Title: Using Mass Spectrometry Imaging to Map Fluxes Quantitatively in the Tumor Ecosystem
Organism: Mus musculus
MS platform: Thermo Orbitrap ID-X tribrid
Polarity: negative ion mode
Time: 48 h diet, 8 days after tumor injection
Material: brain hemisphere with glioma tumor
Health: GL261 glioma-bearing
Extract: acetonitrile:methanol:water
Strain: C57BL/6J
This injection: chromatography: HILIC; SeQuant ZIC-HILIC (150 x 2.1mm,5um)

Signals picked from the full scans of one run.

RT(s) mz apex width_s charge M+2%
284 163.025 6.4e3 17 - -
284 334.991 4.7e3 13 - -
284 279.053 3.7e3 8 - -
284 116.934 3.3e3 74 - -
284 315.985 3.2e3 11 - -
284 238.007 2.0e3 11 - -
284 93.973 1.8e3 32 - -
286 114.936 6.3e3 54 - -
286 173.957 5.9e3 25 - -
286 167.020 5.0e3 6 - -
286 93.019 4.0e3 12 - -
286 394.958 3.5e3 11 - -
286 633.175 2.6e3 25 - -
286 94.985 2.5e3 27 - -
286 386.972 2.4e3 13 - -
286 103.043 2.3e3 17 - -
286 93.009 1.9e3 27 - -
286 181.072 1.8e3 17 - -
286 366.104 1.4e3 8 - -
286 94.001 1.4e3 40 - -
288 216.088 2.0e4 12 1 -
288 179.056 1.3e4 12 - -
288 116.071 9.0e3 8 - -
288 130.931 6.8e3 17 - -
288 129.018 5.6e3 13 - -
288 198.954 5.3e3 67 - -
288 190.051 4.3e3 12 - -
288 173.496 4.3e3 12 - -
288 148.040 3.2e3 115 - -
288 144.975 2.9e3 46 - -
288 255.228 2.2e3 21 - -
288 146.082 2.2e3 13 - -
288 455.098 1.9e3 12 - -
288 191.015 1.7e3 12 - -
290 96.977 2.4e4 25 - -
290 165.040 2.1e4 8 1 -
290 336.898 1.2e4 63 - -
290 83.025 1.0e4 23 - -
290 174.017 6.4e3 13 - -
290 94.984 3.4e3 13 - -
